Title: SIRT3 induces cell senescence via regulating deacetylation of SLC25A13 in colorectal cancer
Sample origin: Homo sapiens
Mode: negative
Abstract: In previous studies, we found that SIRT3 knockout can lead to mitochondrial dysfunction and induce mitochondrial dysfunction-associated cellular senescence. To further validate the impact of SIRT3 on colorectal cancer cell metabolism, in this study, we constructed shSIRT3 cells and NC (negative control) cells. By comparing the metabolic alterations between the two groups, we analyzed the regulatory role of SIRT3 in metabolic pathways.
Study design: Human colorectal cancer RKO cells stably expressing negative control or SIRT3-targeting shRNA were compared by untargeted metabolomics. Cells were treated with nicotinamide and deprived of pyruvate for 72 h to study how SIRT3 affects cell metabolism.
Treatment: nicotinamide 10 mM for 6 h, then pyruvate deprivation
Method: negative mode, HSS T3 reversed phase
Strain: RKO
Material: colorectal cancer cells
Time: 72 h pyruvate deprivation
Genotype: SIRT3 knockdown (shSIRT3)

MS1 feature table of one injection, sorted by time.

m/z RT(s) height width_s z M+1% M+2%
269.1206 589 3.1e5 50 - - -
243.8980 592 4.5e5 32 - - -
401.0762 592 4.0e5 10 1 25 -
421.1851 592 2.7e5 5 - - -
374.2533 592 2.1e5 5 - - -
101.0225 593 1.6e6 127 - - -
200.0913 593 2.1e5 8 - - -
192.9272 594 1.4e6 188 - - -
134.8632 595 6.0e5 51 - - -
602.3093 596 2.0e6 13 1 36 -
359.1268 596 1.1e6 6 - - -
511.7900 596 4.9e5 41 - - -
282.0969 596 2.4e5 4 - - -
338.0114 597 3.1e5 5 - - -
163.0383 597 2.1e5 12 - - -
211.0961 597 1.9e5 12 - - -
260.0916 598 1.6e6 5 1 14 -
92.9271 598 2.2e5 155 - - -
543.2472 599 7.7e5 6 1 28 -
600.2937 599 2.0e5 16 - - -
124.0497 600 4.8e5 115 - - -
169.0852 601 2.2e5 11 - - -
228.1591 602 1.1e6 5 - - -
416.2461 602 6.6e5 6 1 29 -
357.2203 603 1.3e6 8 1 18 -
159.1009 603 4.9e5 6 - - -
337.1854 603 2.9e5 5 - - -
110.0422 603 2.4e5 145 - - -
216.0686 604 2.7e5 7 - - -
189.9299 606 4.8e5 156 - - -
193.0490 607 6.7e5 6 - - -
370.1678 608 1.1e6 5 1 24 -
283.1361 608 4.7e5 6 - - -
91.0282 608 3.2e5 9 - - -
150.0001 609 1.1e6 5 - - -
393.1111 609 5.6e5 7 1 24 -
507.7956 609 1.7e5 46 - - -
137.0225 610 1.6e6 8 1 9 -
138.0178 610 1.5e6 7 - - -
273.1332 610 1.1e6 5 - - -
